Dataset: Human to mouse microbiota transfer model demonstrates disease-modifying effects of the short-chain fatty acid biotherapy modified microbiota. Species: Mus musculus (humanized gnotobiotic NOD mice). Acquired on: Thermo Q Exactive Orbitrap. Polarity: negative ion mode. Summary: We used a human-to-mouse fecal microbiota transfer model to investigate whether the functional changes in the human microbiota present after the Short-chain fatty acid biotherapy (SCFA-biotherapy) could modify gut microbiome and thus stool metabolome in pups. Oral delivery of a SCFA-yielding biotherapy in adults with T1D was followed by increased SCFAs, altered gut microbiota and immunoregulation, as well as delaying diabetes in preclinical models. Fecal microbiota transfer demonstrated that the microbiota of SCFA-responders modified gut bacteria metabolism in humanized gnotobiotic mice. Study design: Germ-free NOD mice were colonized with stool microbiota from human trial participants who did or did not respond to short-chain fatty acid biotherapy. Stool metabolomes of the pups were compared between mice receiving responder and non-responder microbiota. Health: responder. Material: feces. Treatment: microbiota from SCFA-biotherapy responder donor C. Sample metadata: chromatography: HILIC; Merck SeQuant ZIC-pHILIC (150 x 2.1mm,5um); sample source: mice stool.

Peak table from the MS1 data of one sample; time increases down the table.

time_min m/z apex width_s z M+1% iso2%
8.40 229.082 4.2e5 27 - - -
8.40 181.098 2.6e5 8 - - -
8.40 576.315 2.4e5 4 - - -
8.40 154.014 2.2e5 8 - - -
8.40 304.104 2.2e5 8 - - -
8.42 158.046 5.1e5 62 - - -
8.42 185.064 4.8e5 27 - - -
8.42 186.041 4.0e5 43 - - -
8.42 224.067 3.8e5 19 - - -
8.42 159.066 2.9e5 54 - - -
8.42 350.072 2.5e5 7 - - -
8.43 216.051 1.5e6 20 - - -
8.43 271.130 4.2e5 43 - - -
8.43 183.041 3.1e5 24 - - -
8.43 377.134 2.5e5 5 - - -
8.45 399.081 1.8e6 22 2 54 -
8.45 233.012 4.5e5 15 - - -
8.45 398.137 2.8e5 9 - - -
8.45 183.077 2.7e5 50 - - -
8.45 463.088 2.6e5 15 - - -
8.45 288.083 2.3e5 6 - - -
8.46 289.064 1.1e6 15 2 29 -
8.46 799.172 6.5e5 18 1 57 -
8.46 167.046 5.9e5 14 - - -
8.46 349.140 5.6e5 26 - - -
8.48 183.030 1.0e6 25 - - -
8.48 412.124 3.3e5 58 - - -
8.48 219.077 2.7e5 7 - - -
8.49 399.100 2.0e6 13 1 18 -
8.49 178.041 5.9e5 10 - - -
8.49 300.072 4.9e5 24 - - -
8.49 169.014 4.9e5 17 - - -
8.49 315.168 4.2e5 33 - - -
8.49 277.119 4.0e5 19 - - -
8.49 383.127 3.6e5 39 - - -
8.49 371.218 2.8e5 26 - - -
8.49 176.039 2.7e5 14 - - -
8.49 233.024 2.5e5 13 - - -
8.51 136.991 8.4e5 14 - - -
8.51 270.071 3.8e5 22 - - -
8.51 433.124 2.6e5 6 - - -
8.52 220.028 4.4e5 15 - - -
8.52 183.049 3.7e5 17 - - -
8.52 453.101 3.1e5 17 - - -
8.52 287.126 3.1e5 17 - - -
8.52 306.120 3.0e5 24 - - -
8.52 339.120 2.9e5 22 - - -
8.52 333.191 2.5e5 23 - - -
8.54 251.056 1.7e6 19 - - -
8.54 385.113 7.5e5 33 - - -
8.54 212.076 2.9e5 23 - - -
8.54 410.146 2.6e5 24 - - -
8.54 367.151 2.3e5 18 - - -
8.55 283.064 2.1e6 23 2 33 -
8.55 192.066 1.5e6 17 1 13 -
8.55 208.061 1.2e6 19 - - -
8.55 249.087 6.7e5 30 - - -
8.55 184.025 3.6e5 13 - - -
8.55 318.118 3.0e5 10 - - -
8.55 343.082 2.5e5 16 - - -
8.55 430.182 2.4e5 11 - - -
8.55 291.071 2.3e5 11 - - -
8.55 380.134 2.3e5 12 - - -
8.57 257.067 2.2e6 29 - - -
8.57 126.953 1.0e6 14 - - -
8.57 178.051 7.7e5 21 - - -
8.57 563.151 3.8e5 17 - - -
8.57 139.051 3.8e5 25 - - -
8.57 260.086 3.7e5 20 - - -
8.57 111.009 3.5e5 25 - - -
8.57 319.130 3.3e5 39 - - -
8.57 108.045 3.0e5 33 - - -
8.57 210.016 3.0e5 38 - - -
8.57 180.039 2.9e5 10 - - -
8.57 278.102 2.9e5 29 - - -
8.57 217.035 2.8e5 16 - - -
8.57 112.040 2.8e5 31 - - -
8.57 389.108 2.7e5 14 - - -
8.57 177.040 2.3e5 10 - - -
8.58 190.073 1.1e6 19 - - -
8.58 206.997 8.0e5 15 - - -
8.58 212.093 6.1e5 35 - - -
8.58 248.079 5.3e5 21 - - -
8.58 337.140 3.6e5 81 - - -
8.58 239.067 3.1e5 23 - - -
8.58 220.061 2.8e5 18 - - -
8.58 171.077 2.7e5 18 - - -
8.60 221.012 1.2e6 14 - - -
8.60 267.124 6.0e5 42 - - -
8.60 333.109 4.3e5 25 - - -
8.60 282.146 2.7e5 15 - - -
8.60 306.146 2.2e5 8 - - -
8.60 309.109 2.2e5 5 - - -
8.61 211.072 2.6e6 39 - - -
8.61 244.130 9.1e5 64 - - -
8.61 333.028 5.0e5 29 - - -
8.61 262.119 4.9e5 21 - - -
8.61 212.104 4.4e5 20 - - -
8.61 216.060 2.7e5 16 - - -
8.61 316.103 2.6e5 11 - - -
8.61 210.041 2.5e5 20 - - -
8.63 248.104 1.4e6 16 - - -
8.63 132.067 1.4e6 14 - - -
8.63 290.067 4.6e5 37 - - -
8.63 317.085 2.5e5 17 - - -
8.64 129.056 3.6e5 38 - - -
8.64 336.168 3.0e5 14 - - -
8.64 250.094 2.3e5 5 - - -
8.66 166.054 1.1e6 45 - - -
8.66 143.046 5.3e5 13 - - -
8.66 401.108 5.0e5 27 - - -
8.66 262.039 3.4e5 25 - - -
8.67 238.083 9.5e5 24 - - -
8.67 317.114 7.3e5 26 - - -
8.67 367.125 4.9e5 16 - - -
8.67 238.036 3.2e5 11 - - -
8.67 142.033 3.0e5 15 - - -
8.67 329.135 2.8e5 8 - - -
8.67 221.056 2.4e5 9 - - -
8.69 128.035 1.6e6 21 - - -
8.69 139.040 1.4e6 21 - - -
8.69 163.040 1.2e6 18 - - -
8.69 125.024 1.2e6 26 - - -
8.69 162.077 7.3e5 14 - - -
8.69 166.982 7.1e5 12 - - -
8.69 215.067 3.0e5 97 - - -
8.69 249.062 3.0e5 17 - - -
8.69 247.039 2.8e5 12 - - -
8.69 323.161 2.4e5 11 - - -
8.70 287.093 9.9e5 15 - - -
8.70 298.092 8.1e5 16 - - -
8.70 269.139 3.6e5 22 - - -
8.70 218.013 2.9e5 17 - - -
8.72 557.141 4.4e5 18 - - -
8.72 240.099 2.5e5 23 - - -
8.73 198.041 6.3e5 35 - - -
8.73 134.047 3.5e5 21 - - -
8.73 351.156 3.4e5 21 - - -
8.73 103.003 2.8e5 10 - - -
8.73 257.078 2.7e5 9 - - -
8.73 231.032 2.5e5 14 - - -
8.75 149.072 8.3e5 16 - - -
8.75 157.051 6.2e5 19 - - -
8.75 191.002 6.1e5 14 - - -
8.75 165.990 5.3e5 11 - - -
8.75 219.107 3.9e5 41 - - -
8.75 227.023 3.5e5 19 - - -
8.75 186.023 2.3e5 11 - - -
8.76 219.087 3.8e5 68 - - -
8.76 202.044 2.6e5 33 - - -
8.76 349.161 2.2e5 6 - - -
8.78 182.082 3.5e5 21 - - -
8.78 292.129 2.7e5 8 - - -
8.80 175.025 2.0e6 17 - - -
8.80 223.109 3.9e5 23 - - -
8.80 207.051 3.7e5 16 - - -
8.80 328.071 3.5e5 14 - - -
8.81 347.146 1.1e6 60 - - -
8.81 179.082 6.4e5 25 - - -
8.81 185.057 5.6e5 16 - - -
8.81 126.056 3.5e5 113 - - -
8.81 140.035 2.5e5 6 - - -
8.81 378.119 2.3e5 9 - - -
8.81 177.077 2.2e5 10 - - -
8.83 201.040 2.5e6 53 - - -
8.83 198.077 2.3e6 31 - - -
8.83 161.059 3.2e5 10 - - -
8.83 160.040 2.7e5 14 - - -
8.83 301.141 2.5e5 19 - - -
8.83 107.061 2.4e5 8 - - -
8.84 206.046 1.5e6 18 - - -
8.84 165.041 3.9e5 11 - - -
8.84 308.078 3.1e5 21 - - -
8.84 285.134 2.8e5 15 - - -
8.84 108.021 2.8e5 14 - - -
8.84 253.119 2.3e5 9 - - -
8.84 244.028 2.3e5 15 - - -
8.84 161.064 2.3e5 7 - - -
8.84 279.098 2.2e5 12 - - -
8.84 306.097 2.2e5 21 - - -
8.86 857.177 8.3e5 19 1 63 -
8.86 260.023 5.7e5 26 - - -
8.86 217.083 4.3e5 30 - - -
8.86 273.110 3.5e5 39 - - -
8.86 119.050 3.1e5 18 - - -
8.86 209.045 2.4e5 14 - - -
8.87 202.029 9.7e5 12 - - -
8.87 109.029 7.7e5 22 - - -
8.87 99.045 6.9e5 26 - - -
8.87 160.007 6.8e5 15 - - -
8.87 182.997 5.9e5 12 - - -
8.87 317.197 3.5e5 14 - - -
8.87 887.186 3.4e5 17 - - -
8.87 213.060 3.2e5 16 - - -
8.87 296.077 2.9e5 35 - - -
8.87 454.136 2.6e5 18 - - -
8.87 199.081 2.6e5 21 - - -
8.87 435.177 2.4e5 10 - - -
8.87 351.039 2.2e5 25 - - -
8.89 428.085 2.2e6 17 - - -
8.89 283.142 1.0e6 57 - - -
8.89 219.051 7.2e5 33 - - -
8.89 205.017 6.0e5 16 - - -
8.89 170.082 4.0e5 18 - - -
8.89 376.151 3.7e5 49 - - -
8.89 304.083 3.3e5 25 - - -
8.89 329.114 2.9e5 18 - - -
8.89 430.183 2.6e5 22 - - -
8.90 174.077 1.1e6 78 - - -
8.90 331.102 7.1e5 25 - - -
8.90 207.066 3.2e5 25 - - -
8.90 517.316 2.8e5 19 - - -
8.90 316.083 2.4e5 18 - - -
8.92 221.066 2.4e6 25 - - -
8.92 289.093 1.7e6 30 - - -
8.92 188.056 1.3e6 32 - - -
8.92 443.090 6.6e5 18 2 44 -
8.92 222.097 3.3e5 18 - - -
8.92 105.056 2.3e5 12 - - -
8.93 255.099 1.4e6 18 - - -
8.93 298.106 1.2e6 17 - - -
8.93 261.062 6.2e5 53 - - -
8.93 169.070 5.0e5 15 - - -
8.93 325.140 3.0e5 49 - - -
8.93 235.119 2.9e5 21 - - -
8.93 338.089 2.6e5 7 - - -
8.93 137.024 2.5e5 11 - - -
8.93 321.109 2.2e5 15 - - -
8.95 281.066 8.8e5 15 - - -
8.95 145.066 7.2e5 15 - - -
8.95 341.134 5.3e5 55 - - -
8.95 227.003 4.2e5 16 - - -
8.95 346.114 4.2e5 18 - - -
8.95 225.113 3.5e5 46 - - -
8.95 158.095 3.1e5 11 - - -
8.95 277.119 2.9e5 15 - - -
8.96 428.587 1.0e6 18 2 37 -
8.96 264.018 7.3e5 16 - - -
8.96 193.018 6.8e5 26 - - -
8.96 194.082 2.4e5 24 - - -
8.98 233.067 1.7e6 58 - - -
8.98 355.149 3.9e5 34 - - -
8.98 327.121 2.9e5 19 - - -
8.98 291.098 2.4e5 11 - - -
8.99 266.066 9.4e5 26 - - -
8.99 326.088 3.4e5 82 - - -
8.99 186.049 2.6e5 8 - - -
8.99 368.099 2.5e5 19 - - -
8.99 201.088 2.2e5 28 - - -
9.01 314.124 4.1e5 57 - - -
9.01 381.165 2.5e5 8 - - -
9.02 147.066 2.0e6 32 - - -
9.02 382.162 1.5e6 24 1 16 -
9.02 229.098 6.6e5 19 - - -
9.02 204.041 3.0e5 14 - - -
9.02 164.071 2.4e5 5 - - -
9.04 413.080 1.9e6 19 1 27 -
9.04 129.019 9.4e5 16 - - -
9.04 219.740 6.2e5 17 3 39 -
9.04 258.155 3.8e5 15 - - -
9.04 153.067 2.7e5 35 - - -
9.04 329.087 2.6e5 61 - - -
9.04 391.118 2.4e5 18 - - -
9.05 184.044 1.3e6 18 - - -
9.05 267.110 8.5e5 26 - - -
9.05 827.167 7.7e5 18 1 38 -
9.05 421.132 3.3e5 59 - - -
9.05 563.140 2.9e5 16 - - -
9.05 276.087 2.4e5 25 - - -
9.05 283.047 2.3e5 42 - - -
9.05 415.173 2.2e5 5 - - -
9.07 232.028 6.1e5 76 - - -
9.07 322.092 6.1e5 24 - - -
9.07 557.142 3.2e5 18 - - -
9.07 150.042 2.9e5 19 - - -
9.07 486.209 2.8e5 53 - - -
9.07 179.057 2.5e5 22 - - -
9.07 359.124 2.3e5 15 - - -
9.07 334.114 2.3e5 9 - - -
9.08 413.581 8.0e5 16 2 63 -
9.08 285.040 5.5e5 24 - - -
9.08 156.049 3.4e5 15 - - -
9.08 197.082 3.0e5 33 - - -
9.08 211.047 2.8e5 9 - - -
9.08 365.196 2.2e5 11 - - -
9.08 276.099 2.2e5 22 - - -
9.08 168.030 2.2e5 23 - - -
9.10 243.088 1.1e6 35 - - -
9.10 232.119 6.1e5 25 - - -
9.10 141.056 5.2e5 61 - - -
9.10 272.114 4.8e5 77 - - -
9.10 174.085 4.7e5 34 - - -
9.10 258.062 3.6e5 24 - - -
9.11 187.109 1.2e6 25 - - -
9.11 209.082 6.6e5 15 - - -
9.11 437.156 4.3e5 19 - - -
9.11 228.135 3.8e5 17 - - -
9.11 349.140 3.3e5 31 - - -
9.11 203.093 2.7e5 72 - - -
9.11 314.088 2.2e5 8 - - -
9.13 117.019 3.0e5 56 - - -
9.13 153.056 2.5e5 26 - - -
9.14 130.051 1.1e6 36 - - -
9.14 156.030 8.7e5 19 - - -
9.14 294.146 4.9e5 15 - - -
9.14 256.130 4.0e5 19 - - -
9.14 270.071 3.8e5 21 - - -
9.14 809.395 3.3e5 26 - - -
9.16 234.063 1.7e6 17 - - -
9.16 262.083 1.5e6 21 - - -
9.16 357.098 5.3e5 15 - - -
9.16 247.028 5.3e5 15 - - -
9.16 318.066 4.0e5 33 - - -
9.16 178.018 2.7e5 11 - - -
9.16 228.052 2.4e5 26 - - -
9.16 333.028 2.3e5 21 - - -
9.16 181.062 2.2e5 17 - - -
9.17 205.035 1.2e6 16 - - -
9.17 150.056 7.3e5 45 - - -
9.17 148.077 7.0e5 16 - - -
9.17 222.078 5.6e5 21 - - -
9.17 342.119 3.3e5 34 - - -
9.17 637.140 3.1e5 26 - - -
9.17 306.120 2.7e5 29 - - -
9.17 353.135 2.5e5 19 - - -
9.19 330.616 1.4e6 19 - - -
9.19 303.072 1.1e6 24 - - -
9.19 169.062 5.4e5 31 - - -
9.19 191.002 3.6e5 16 - - -
9.19 120.045 3.5e5 22 - - -
9.19 267.098 3.5e5 32 - - -
9.19 178.087 3.1e5 14 - - -
9.19 252.033 2.4e5 10 - - -
9.20 169.051 1.1e6 28 - - -
9.20 211.028 5.8e5 15 - - -
9.20 263.034 5.0e5 14 - - -
9.20 362.064 3.0e5 13 - - -
9.20 335.124 2.7e5 5 - - -
9.20 296.099 2.4e5 19 - - -
9.20 260.078 2.2e5 23 - - -
9.22 175.025 1.3e6 16 - - -
9.22 221.013 1.1e6 13 - - -
9.22 347.124 7.2e5 25 - - -
9.22 144.066 6.8e5 35 - - -
9.22 151.040 6.3e5 19 - - -
9.22 269.462 2.9e5 22 - - -
9.22 122.061 2.4e5 28 - - -
9.22 237.088 2.3e5 16 - - -
9.22 242.114 2.2e5 17 - - -
9.23 537.124 1.4e6 17 1 31 -
9.23 268.059 1.4e6 16 2 28 -
9.23 404.195 8.9e5 22 2 47 -
9.23 174.056 2.4e5 12 - - -
9.25 191.056 1.1e6 29 - - -
9.25 172.046 8.5e5 18 2 36 -
9.25 377.156 7.5e5 50 - - -
9.25 251.023 5.6e5 16 - - -
9.25 185.106 4.0e5 36 - - -
9.27 253.036 3.1e5 23 - - -
9.28 134.047 1.4e6 16 - - -
9.28 236.104 7.8e5 19 - - -
9.28 167.002 4.0e5 15 - - -
9.28 162.077 2.6e5 22 - - -
9.28 403.124 2.4e5 38 - - -
9.28 318.146 2.2e5 16 - - -
9.28 356.099 2.2e5 9 - - -
9.30 455.140 1.3e6 20 - - -
9.30 387.140 4.8e5 31 - - -
9.30 267.135 3.2e5 32 - - -
9.30 284.126 3.0e5 13 - - -
9.31 184.061 2.3e6 17 1 9 -
9.31 165.067 1.8e6 25 1 11 -
9.31 112.040 3.1e5 51 - - -
9.31 280.094 2.7e5 25 - - -
9.31 345.131 2.5e5 26 - - -
9.33 173.045 1.7e6 34 - - -
9.33 345.098 1.6e6 25 1 21 -
9.33 223.064 1.3e6 26 1 18 -
9.33 238.083 1.3e6 17 - - -
9.33 371.218 1.0e6 73 - - -
9.33 114.056 1.0e6 22 - - -
9.33 222.974 9.5e5 12 - - -
9.33 138.056 9.0e5 22 - - -
9.33 235.070 6.9e5 16 - - -
9.33 210.041 5.9e5 17 - - -
9.33 266.103 5.2e5 38 - - -
9.33 123.032 4.1e5 18 - - -
9.33 248.057 4.0e5 18 - - -
9.33 204.032 3.9e5 51 - - -
9.33 390.050 3.8e5 17 - - -
9.33 348.129 2.8e5 39 - - -
9.33 287.125 2.6e5 41 - - -
9.34 190.018 2.2e6 16 - - -
9.34 456.145 3.5e5 28 - - -
9.34 179.046 3.2e5 37 - - -
9.34 129.056 2.6e5 20 - - -
9.34 295.082 2.5e5 16 - - -
9.34 174.041 2.4e5 44 - - -
9.34 197.056 2.4e5 23 - - -
9.36 121.058 1.1e6 17 - - -
